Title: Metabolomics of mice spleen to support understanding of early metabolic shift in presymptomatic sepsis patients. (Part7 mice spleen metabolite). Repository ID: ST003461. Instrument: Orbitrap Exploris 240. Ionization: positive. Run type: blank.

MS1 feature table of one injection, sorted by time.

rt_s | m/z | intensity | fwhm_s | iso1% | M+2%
682 | 141.001 | 5.3e4 | 9 | - | -
683 | 790.588 | 1.9e5 | 7 | - | -
683 | 404.311 | 1.4e5 | 6 | - | -
683 | 257.190 | 8.0e4 | 6 | - | -
683 | 213.160 | 7.7e4 | 42 | - | -
683 | 183.174 | 6.9e4 | 17 | - | -
683 | 365.303 | 6.8e4 | 7 | - | -
683 | 144.102 | 6.4e4 | 12 | - | -
683 | 103.075 | 8.3e4 | 17 | - | -
683 | 114.066 | 7.1e4 | 6 | - | -
683 | 446.802 | 6.9e4 | 13 | - | -
683 | 135.102 | 6.6e4 | 15 | - | -
683 | 195.101 | 6.0e4 | 7 | - | -
684 | 197.117 | 7.1e4 | 29 | - | -
684 | 538.539 | 6.1e4 | 5 | - | -
685 | 746.562 | 2.9e5 | 8 | 48 | -
685 | 434.852 | 7.6e4 | 34 | - | -
685 | 106.086 | 7.1e4 | 6 | - | -
685 | 265.253 | 6.3e4 | 8 | - | -
685 | 702.536 | 3.9e5 | 8 | - | -
685 | 193.159 | 6.7e4 | 10 | - | -
685 | 320.920 | 6.0e4 | 6 | - | -
686 | 139.075 | 7.3e4 | 18 | - | -
687 | 532.710 | 6.4e4 | 5 | - | -
687 | 337.272 | 7.2e4 | 30 | - | -
687 | 218.211 | 6.4e4 | 5 | - | -
687 | 313.310 | 5.8e4 | 10 | - | -
688 | 548.452 | 2.0e5 | 36 | 41 | -
688 | 703.540 | 1.6e5 | 8 | - | -
688 | 587.868 | 8.3e4 | 19 | - | -
688 | 521.772 | 7.8e4 | 9 | - | -
688 | 246.862 | 7.1e4 | 14 | - | -
688 | 326.147 | 6.7e4 | 16 | - | -
688 | 632.277 | 5.7e4 | 7 | - | -
688 | 315.253 | 5.1e4 | 7 | - | -
689 | 691.350 | 1.4e5 | 72 | - | -
689 | 495.224 | 9.1e4 | 24 | - | -
689 | 369.384 | 8.8e4 | 6 | - | -
689 | 111.080 | 7.9e4 | 96 | - | -
689 | 148.097 | 6.6e4 | 6 | - | -
689 | 297.242 | 6.2e4 | 3 | - | -
689 | 331.889 | 5.9e4 | 12 | - | -
689 | 192.008 | 5.5e4 | 7 | - | -
689 | 489.315 | 7.9e4 | 5 | - | -
690 | 187.096 | 7.1e4 | 22 | - | -
690 | 565.855 | 6.2e4 | 3 | - | -
690 | 114.066 | 5.5e4 | 5 | - | -
691 | 287.269 | 7.8e4 | 31 | - | -
691 | 469.295 | 7.4e4 | 11 | - | -
691 | 230.890 | 6.8e4 | 7 | - | -
691 | 336.326 | 8.4e4 | 22 | - | -
691 | 511.327 | 6.8e4 | 12 | - | -
691 | 760.463 | 6.3e4 | 12 | - | -
691 | 103.050 | 6.2e4 | 18 | - | -
691 | 454.767 | 5.6e4 | 5 | - | -
691 | 158.118 | 5.4e4 | 3 | - | -
692 | 131.070 | 7.6e4 | 34 | - | -
692 | 127.112 | 7.0e4 | 10 | - | -
693 | 492.364 | 8.7e4 | 5 | - | -
693 | 143.070 | 8.1e4 | 53 | - | -
693 | 172.170 | 6.8e4 | 37 | - | -
693 | 282.204 | 5.5e4 | 5 | - | -
693 | 470.350 | 1.1e5 | 7 | - | -
693 | 747.566 | 7.7e4 | 5 | - | -
693 | 716.437 | 7.6e4 | 11 | - | -
693 | 601.374 | 7.0e4 | 8 | - | -
693 | 244.227 | 7.0e4 | 5 | - | -
694 | 701.409 | 1.2e5 | 165 | - | -
694 | 517.778 | 8.1e4 | 36 | - | -
694 | 70.073 | 7.3e4 | 3 | - | -
694 | 206.988 | 7.3e4 | 11 | - | -
694 | 495.224 | 6.9e4 | 4 | - | -
694 | 152.969 | 5.8e4 | 8 | - | -
695 | 564.359 | 8.4e4 | 42 | - | -
695 | 579.361 | 7.2e4 | 14 | - | -
695 | 183.138 | 6.9e4 | 20 | - | -
695 | 295.225 | 6.9e4 | 10 | - | -
695 | 207.159 | 6.6e4 | 10 | - | -
695 | 67.054 | 5.2e4 | 4 | - | -
695 | 448.336 | 9.1e4 | 8 | - | -
695 | 213.185 | 7.7e4 | 11 | - | -
695 | 113.096 | 6.9e4 | 21 | - | -
695 | 347.125 | 6.4e4 | 7 | - | -
695 | 106.086 | 6.3e4 | 4 | - | -
695 | 617.886 | 5.8e4 | 3 | - | -
695 | 496.421 | 5.5e4 | 7 | - | -
696 | 253.946 | 6.4e4 | 15 | - | -
696 | 150.112 | 6.3e4 | 11 | - | -
696 | 267.231 | 5.9e4 | 6 | - | -
697 | 193.122 | 8.6e4 | 40 | - | -
697 | 177.956 | 7.4e4 | 13 | - | -
697 | 127.075 | 7.2e4 | 9 | - | -
697 | 168.102 | 6.2e4 | 14 | - | -
697 | 207.174 | 6.0e4 | 5 | - | -
697 | 361.222 | 5.9e4 | 4 | - | -
697 | 427.378 | 2.5e5 | 33 | 34 | -
697 | 467.875 | 9.3e4 | 215 | - | -
697 | 551.345 | 8.6e4 | 47 | - | -
697 | 834.615 | 7.3e4 | 11 | - | -
697 | 104.071 | 6.8e4 | 6 | - | -
697 | 181.987 | 5.6e4 | 9 | - | -
698 | 136.990 | 7.8e4 | 88 | - | -
698 | 190.988 | 7.1e4 | 5 | - | -
698 | 679.341 | 6.5e4 | 7 | - | -
699 | 371.363 | 2.8e5 | 5 | - | -
699 | 426.324 | 9.8e4 | 7 | - | -
699 | 272.258 | 2.0e5 | 7 | - | -
699 | 237.221 | 1.5e5 | 10 | - | -
699 | 277.214 | 1.3e5 | 6 | - | -
699 | 404.311 | 8.3e4 | 5 | - | -
700 | 199.133 | 8.8e4 | 21 | - | -
700 | 444.405 | 8.7e4 | 28 | - | -
700 | 791.592 | 7.6e4 | 3 | - | -
700 | 288.290 | 7.6e4 | 6 | - | -
700 | 300.290 | 7.2e4 | 24 | - | -
700 | 653.407 | 6.6e4 | 9 | - | -
700 | 365.303 | 6.0e4 | 23 | - | -
700 | 73.969 | 5.7e4 | 7 | - | -
701 | 394.353 | 2.7e5 | 10 | 26 | -
701 | 402.358 | 1.0e5 | 18 | - | -
701 | 129.091 | 9.0e4 | 11 | - | -
701 | 287.149 | 7.9e4 | 52 | - | -
701 | 431.777 | 7.4e4 | 5 | - | -
701 | 369.428 | 7.2e4 | 16 | - | -
701 | 393.298 | 2.7e5 | 12 | - | -
701 | 600.698 | 9.7e4 | 207 | - | -
701 | 84.044 | 8.5e4 | 63 | - | -
701 | 267.268 | 7.4e4 | 46 | - | -
701 | 448.350 | 6.8e4 | 9 | - | -
702 | 747.566 | 9.9e4 | 6 | - | -
702 | 337.235 | 8.8e4 | 4 | - | -
702 | 337.932 | 7.0e4 | 6 | - | -
702 | 88.039 | 5.8e4 | 5 | - | -
703 | 340.358 | 1.9e5 | 24 | - | -
703 | 477.301 | 7.7e4 | 23 | - | -
703 | 144.066 | 7.7e4 | 26 | - | -
703 | 532.710 | 7.3e4 | 7 | - | -
703 | 163.075 | 6.7e4 | 17 | - | -
703 | 200.164 | 6.3e4 | 5 | - | -
703 | 388.342 | 9.1e4 | 12 | - | -
703 | 153.127 | 7.4e4 | 37 | - | -
703 | 320.920 | 7.3e4 | 11 | - | -
703 | 184.133 | 6.2e4 | 7 | - | -
704 | 449.360 | 9.8e4 | 37 | - | -
704 | 394.301 | 8.1e4 | 7 | - | -
704 | 193.159 | 6.9e4 | 7 | - | -
704 | 207.174 | 6.7e4 | 10 | - | -
704 | 702.537 | 4.1e5 | 7 | - | -
704 | 537.149 | 1.7e5 | 5 | - | -
704 | 241.180 | 7.2e4 | 16 | - | -
704 | 639.398 | 6.2e4 | 3 | - | -
704 | 245.051 | 5.8e4 | 6 | - | -
705 | 270.316 | 1.1e5 | 5 | - | -
705 | 521.829 | 7.6e4 | 9 | - | -
705 | 112.039 | 7.2e4 | 4 | - | -
705 | 521.772 | 7.1e4 | 11 | - | -
705 | 139.075 | 6.8e4 | 10 | - | -
705 | 88.022 | 6.7e4 | 17 | - | -
705 | 267.231 | 6.1e4 | 14 | - | -
705 | 213.112 | 5.5e4 | 8 | - | -
706 | 371.101 | 4.0e5 | 6 | 33 | -
706 | 183.174 | 6.5e4 | 9 | - | -
706 | 154.123 | 6.2e4 | 6 | - | -
706 | 199.126 | 9.3e4 | 37 | - | -
706 | 85.101 | 8.2e4 | 91 | - | -
706 | 331.889 | 7.2e4 | 12 | - | -
706 | 127.112 | 7.1e4 | 27 | - | -
706 | 97.101 | 6.8e4 | 15 | - | -
706 | 719.702 | 6.5e4 | 3 | - | -
706 | 313.178 | 6.3e4 | 5 | - | -
706 | 538.149 | 6.2e4 | 3 | - | -
706 | 233.175 | 5.2e4 | 6 | - | -
707 | 311.164 | 1.2e5 | 5 | - | -
707 | 190.988 | 7.8e4 | 47 | - | -
707 | 213.185 | 7.7e4 | 37 | - | -
707 | 619.527 | 6.9e4 | 28 | - | -
707 | 343.296 | 6.5e4 | 18 | - | -
708 | 89.085 | 8.3e4 | 108 | - | -
708 | 309.241 | 6.9e4 | 14 | - | -
708 | 215.126 | 6.2e4 | 16 | - | -
708 | 573.359 | 1.0e5 | 39 | - | -
708 | 187.133 | 7.7e4 | 44 | - | -
708 | 347.125 | 7.1e4 | 11 | - | -
708 | 106.086 | 6.3e4 | 6 | - | -
708 | 361.222 | 6.0e4 | 9 | - | -
709 | 543.842 | 8.9e4 | 35 | - | -
709 | 774.557 | 7.9e4 | 6 | - | -
709 | 192.009 | 7.6e4 | 7 | - | -
709 | 243.195 | 7.5e4 | 30 | - | -
709 | 538.539 | 7.3e4 | 5 | - | -
709 | 528.768 | 6.9e4 | 8 | - | -
709 | 281.211 | 6.5e4 | 6 | - | -
709 | 67.054 | 6.4e4 | 3 | - | -
710 | 369.384 | 2.3e5 | 9 | - | -
710 | 615.487 | 2.3e5 | 8 | - | -
710 | 481.890 | 6.5e4 | 4 | - | -
710 | 489.315 | 6.1e4 | 9 | - | -
710 | 285.298 | 8.4e4 | 82 | - | -
710 | 152.969 | 6.8e4 | 14 | - | -
710 | 103.075 | 6.2e4 | 14 | - | -
710 | 244.227 | 5.9e4 | 8 | - | -
711 | 271.206 | 1.1e5 | 15 | - | -
711 | 127.075 | 8.6e4 | 16 | - | -
711 | 380.337 | 7.5e4 | 28 | - | -
711 | 154.123 | 6.1e4 | 5 | - | -
711 | 532.710 | 5.9e4 | 6 | - | -
712 | 730.532 | 1.2e5 | 7 | - | -
712 | 253.143 | 8.0e4 | 62 | - | -
713 | 327.078 | 9.6e4 | 101 | - | -
713 | 503.799 | 8.3e4 | 53 | - | -
713 | 380.301 | 5.9e4 | 6 | - | -
713 | 184.133 | 5.8e4 | 5 | - | -
713 | 285.206 | 5.6e4 | 4 | - | -
714 | 686.505 | 1.6e5 | 9 | 38 | -
714 | 348.275 | 9.3e4 | 6 | - | -
714 | 150.112 | 6.9e4 | 7 | - | -
714 | 88.039 | 6.7e4 | 9 | - | -
714 | 415.211 | 6.2e4 | 5 | - | -
714 | 549.455 | 6.2e4 | 5 | - | -
714 | 197.117 | 5.9e4 | 15 | - | -
714 | 471.795 | 5.5e4 | 4 | - | -
714 | 168.102 | 5.2e4 | 7 | - | -
714 | 113.096 | 8.2e4 | 7 | - | -
714 | 143.107 | 6.0e4 | 11 | - | -
714 | 632.277 | 5.5e4 | 3 | - | -
715 | 377.229 | 2.2e5 | 6 | - | -
715 | 477.301 | 7.7e4 | 5 | - | -
715 | 297.242 | 7.0e4 | 36 | - | -
715 | 470.812 | 6.7e4 | 7 | - | -
715 | 96.044 | 6.1e4 | 6 | - | -
715 | 148.097 | 5.6e4 | 9 | - | -
716 | 270.279 | 1.6e5 | 7 | - | -
716 | 672.410 | 5.4e4 | 9 | - | -
716 | 97.101 | 8.2e4 | 9 | - | -
716 | 93.070 | 7.0e4 | 13 | - | -
716 | 268.227 | 7.0e4 | 5 | - | -
716 | 369.428 | 6.8e4 | 5 | - | -
716 | 537.463 | 6.8e4 | 16 | - | -
716 | 288.290 | 5.7e4 | 6 | - | -
717 | 528.768 | 5.2e4 | 7 | - | -
718 | 323.916 | 8.8e4 | 106 | - | -
718 | 517.778 | 8.3e4 | 66 | - | -
718 | 587.868 | 8.2e4 | 10 | - | -
718 | 133.959 | 6.6e4 | 9 | - | -
718 | 366.373 | 6.4e4 | 3 | - | -
718 | 233.175 | 5.8e4 | 16 | - | -
718 | 303.253 | 5.8e4 | 5 | - | -
718 | 229.143 | 5.7e4 | 5 | - | -
718 | 642.479 | 2.4e5 | 9 | 40 | -
718 | 513.322 | 1.1e5 | 12 | - | -
718 | 99.080 | 8.3e4 | 59 | - | -
718 | 549.507 | 6.4e4 | 7 | - | -
719 | 300.290 | 3.7e5 | 7 | 24 | -
719 | 213.160 | 9.1e4 | 117 | - | -
719 | 322.272 | 8.7e4 | 5 | - | -
719 | 200.165 | 8.0e4 | 14 | - | -
719 | 719.703 | 7.4e4 | 7 | - | -
719 | 193.159 | 6.7e4 | 7 | - | -
719 | 67.054 | 6.4e4 | 5 | - | -
719 | 141.001 | 6.4e4 | 8 | - | -
719 | 114.055 | 6.1e4 | 14 | - | -
719 | 609.881 | 5.8e4 | 3 | - | -
720 | 388.394 | 2.7e5 | 7 | - | -
720 | 624.236 | 7.9e4 | 60 | - | -
720 | 206.988 | 7.8e4 | 14 | - | -
720 | 472.781 | 6.7e4 | 6 | - | -
720 | 377.326 | 1.3e5 | 11 | - | -
720 | 700.262 | 8.1e4 | 24 | - | -
720 | 185.154 | 6.9e4 | 8 | - | -
720 | 303.289 | 5.4e4 | 8 | - | -
721 | 598.453 | 2.8e5 | 9 | - | -
721 | 533.280 | 1.6e5 | 7 | 43 | -
721 | 608.385 | 6.8e4 | 3 | - | -
721 | 496.421 | 6.6e4 | 15 | - | -
721 | 395.356 | 6.1e4 | 5 | - | -
721 | 337.932 | 5.8e4 | 7 | - | -
722 | 434.852 | 7.2e4 | 30 | - | -
722 | 514.789 | 6.2e4 | 5 | - | -
722 | 336.311 | 5.3e4 | 9 | - | -
722 | 246.178 | 7.7e4 | 14 | - | -
722 | 518.813 | 7.1e4 | 7 | - | -
722 | 253.142 | 6.4e4 | 8 | - | -
723 | 287.269 | 6.5e4 | 3 | - | -
723 | 369.429 | 6.2e4 | 6 | - | -
723 | 653.406 | 5.2e4 | 5 | - | -
724 | 599.456 | 1.1e5 | 9 | - | -
724 | 253.180 | 8.3e4 | 22 | - | -
724 | 131.070 | 8.0e4 | 10 | - | -
724 | 187.096 | 7.3e4 | 8 | - | -
724 | 113.096 | 7.0e4 | 3 | - | -
724 | 129.048 | 6.8e4 | 7 | - | -
724 | 88.022 | 6.7e4 | 7 | - | -
724 | 422.311 | 6.5e4 | 5 | - | -
724 | 282.204 | 5.9e4 | 3 | - | -
724 | 121.101 | 8.3e4 | 188 | - | -
725 | 554.429 | 2.6e5 | 9 | 42 | -
725 | 207.159 | 7.5e4 | 18 | - | -
725 | 127.075 | 6.8e4 | 10 | - | -
725 | 150.112 | 6.7e4 | 9 | - | -
725 | 415.211 | 6.0e4 | 7 | - | -
725 | 372.319 | 5.8e4 | 7 | - | -
725 | 237.221 | 5.5e4 | 10 | - | -
725 | 184.133 | 5.2e4 | 5 | - | -
726 | 760.463 | 1.1e5 | 28 | - | -
726 | 529.332 | 7.6e4 | 11 | - | -
726 | 230.183 | 6.7e4 | 5 | - | -
726 | 225.185 | 6.5e4 | 16 | - | -
726 | 230.890 | 6.3e4 | 13 | - | -
726 | 168.102 | 6.0e4 | 12 | - | -
726 | 148.097 | 5.5e4 | 7 | - | -
726 | 746.562 | 1.3e5 | 5 | - | -
726 | 565.855 | 7.5e4 | 18 | - | -
726 | 538.539 | 6.7e4 | 9 | - | -
726 | 253.946 | 6.7e4 | 10 | - | -
726 | 106.086 | 6.6e4 | 12 | - | -
726 | 587.868 | 6.5e4 | 7 | - | -
726 | 343.296 | 6.0e4 | 6 | - | -
727 | 199.133 | 8.3e4 | 41 | - | -
727 | 326.147 | 8.2e4 | 18 | - | -
727 | 158.962 | 7.7e4 | 6 | - | -
727 | 445.288 | 6.4e4 | 5 | - | -
727 | 470.812 | 6.4e4 | 8 | - | -
727 | 601.375 | 5.7e4 | 5 | - | -
728 | 388.342 | 1.4e5 | 6 | - | -
728 | 474.415 | 1.2e5 | 32 | - | -
728 | 495.224 | 7.0e4 | 20 | - | -
728 | 172.170 | 6.4e4 | 13 | - | -
728 | 608.385 | 5.4e4 | 5 | - | -
728 | 702.536 | 1.4e5 | 9 | - | -
728 | 549.455 | 5.6e4 | 7 | - | -
728 | 245.051 | 5.4e4 | 7 | - | -
729 | 510.400 | 2.7e5 | 9 | 29 | -
729 | 557.348 | 1.1e5 | 55 | - | -
729 | 328.012 | 5.6e4 | 9 | - | -
729 | 556.440 | 5.3e4 | 6 | - | -
730 | 183.174 | 6.3e4 | 7 | - | -
730 | 402.358 | 5.7e4 | 3 | - | -
730 | 174.962 | 7.8e4 | 132 | - | -
730 | 319.284 | 6.7e4 | 24 | - | -
730 | 684.204 | 6.0e4 | 3 | - | -
730 | 146.118 | 5.4e4 | 5 | - | -
731 | 730.532 | 1.0e5 | 6 | - | -
731 | 469.296 | 9.3e4 | 42 | - | -
731 | 197.154 | 8.9e4 | 33 | - | -
731 | 249.206 | 8.0e4 | 111 | - | -
731 | 313.310 | 7.2e4 | 12 | - | -
731 | 114.066 | 6.6e4 | 7 | - | -
731 | 96.044 | 6.2e4 | 25 | - | -
731 | 719.702 | 6.1e4 | 9 | - | -
731 | 181.987 | 5.7e4 | 5 | - | -
731 | 658.510 | 1.9e5 | 7 | 43 | -
731 | 267.230 | 9.7e4 | 22 | - | -
731 | 716.438 | 7.6e4 | 13 | - | -
731 | 320.920 | 5.7e4 | 6 | - | -
731 | 532.710 | 5.1e4 | 5 | - | -
732 | 344.316 | 1.5e5 | 7 | - | -
732 | 288.290 | 8.0e4 | 5 | - | -
732 | 331.889 | 7.1e4 | 17 | - | -
732 | 103.075 | 7.1e4 | 45 | - | -
733 | 521.829 | 8.0e4 | 16 | - | -
733 | 131.070 | 8.1e4 | 42 | - | -
733 | 511.327 | 6.2e4 | 14 | - | -
734 | 244.227 | 6.4e4 | 12 | - | -
734 | 670.232 | 6.3e4 | 6 | - | -
734 | 104.071 | 5.3e4 | 4 | - | -
734 | 549.507 | 4.9e4 | 11 | - | -
735 | 614.484 | 2.4e5 | 9 | 36 | -
735 | 466.374 | 1.8e5 | 9 | - | -
735 | 686.505 | 1.3e5 | 9 | - | -
735 | 89.964 | 7.9e4 | 83 | - | -
735 | 196.126 | 7.8e4 | 9 | - | -
735 | 538.539 | 7.6e4 | 23 | - | -
735 | 565.855 | 6.9e4 | 5 | - | -
735 | 422.311 | 5.9e4 | 5 | - | -
735 | 233.175 | 5.7e4 | 6 | - | -
735 | 549.455 | 5.0e4 | 6 | - | -
735 | 297.279 | 1.8e5 | 9 | - | -
735 | 113.096 | 8.1e4 | 16 | - | -
735 | 215.126 | 7.2e4 | 76 | - | -
735 | 230.183 | 7.1e4 | 24 | - | -
735 | 193.159 | 6.0e4 | 5 | - | -
736 | 570.458 | 2.4e5 | 9 | 39 | -
736 | 337.272 | 1.0e5 | 41 | - | -
736 | 237.221 | 7.7e4 | 6 | - | -
737 | 554.428 | 1.6e5 | 6 | - | -
737 | 309.240 | 1.1e5 | 22 | - | -
737 | 467.301 | 8.5e4 | 7 | - | -
737 | 397.271 | 7.0e4 | 14 | - | -
737 | 471.796 | 6.6e4 | 12 | - | -
737 | 185.154 | 6.3e4 | 15 | - | -
737 | 284.266 | 6.3e4 | 5 | - | -
737 | 287.258 | 8.1e4 | 13 | - | -
737 | 631.393 | 7.3e4 | 35 | - | -
737 | 150.112 | 6.9e4 | 7 | - | -
737 | 88.022 | 6.3e4 | 9 | - | -
737 | 402.358 | 5.4e4 | 8 | - | -
737 | 532.710 | 5.0e4 | 7 | - | -
738 | 642.479 | 1.8e5 | 8 | 43 | -
738 | 480.374 | 1.2e5 | 29 | - | -
738 | 87.085 | 8.9e4 | 5 | - | -
